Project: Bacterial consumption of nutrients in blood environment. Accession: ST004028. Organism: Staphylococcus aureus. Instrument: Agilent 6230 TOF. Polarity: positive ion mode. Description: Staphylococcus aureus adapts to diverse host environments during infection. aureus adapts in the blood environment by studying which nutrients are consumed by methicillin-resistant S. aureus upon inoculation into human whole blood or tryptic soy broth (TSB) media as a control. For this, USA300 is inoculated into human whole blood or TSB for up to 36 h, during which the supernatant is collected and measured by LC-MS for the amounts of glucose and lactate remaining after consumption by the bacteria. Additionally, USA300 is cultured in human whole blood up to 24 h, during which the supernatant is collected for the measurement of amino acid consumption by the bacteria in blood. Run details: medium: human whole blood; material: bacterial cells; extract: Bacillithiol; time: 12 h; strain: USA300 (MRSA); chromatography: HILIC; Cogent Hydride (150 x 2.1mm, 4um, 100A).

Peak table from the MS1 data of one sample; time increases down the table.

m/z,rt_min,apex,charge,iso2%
84.914,9.95,1.7e4,-,-
61.047,9.97,8.4e3,-,-
430.257,9.97,8.3e3,-,-
494.817,9.97,8.2e3,-,-
144.978,9.99,2.5e4,-,-
112.891,9.99,1.8e4,-,-
108.076,9.99,1.6e4,-,-
120.103,9.99,1.1e4,-,-
162.076,10.02,3.3e4,-,-
77.075,10.02,3.3e4,-,-
186.219,10.02,2.2e4,-,-
89.058,10.02,1.7e4,-,-
150.124,10.02,1.6e4,-,-
278.210,10.02,1.3e4,-,-
443.333,10.02,1.2e4,-,-
107.104,10.02,1.2e4,-,-
350.325,10.02,8.4e3,-,-
125.933,10.02,8.3e3,-,-
112.899,10.05,1.9e4,-,-
125.941,10.05,9.2e3,-,-
171.182,10.07,2.9e4,-,-
152.114,10.07,2.4e4,-,-
124.077,10.07,2.3e4,-,-
84.907,10.07,1.8e4,-,-
78.086,10.07,1.3e4,-,-
103.125,10.07,1.1e4,-,-
73.065,10.07,9.1e3,-,-
169.082,10.07,8.3e3,-,-
58.068,10.09,4.7e4,-,-
152.122,10.09,2.4e4,-,-
484.261,10.10,3.6e4,-,-
124.086,10.10,2.2e4,-,-
295.215,10.14,7.7e3,-,-
96.925,10.15,8.5e3,-,-
264.853,10.17,8.0e3,-,-
133.135,10.19,1.3e4,-,-
410.856,10.19,9.8e3,-,-
107.112,10.20,1.1e4,-,-
162.084,10.22,4.9e4,-,-
106.085,10.22,3.3e4,-,-
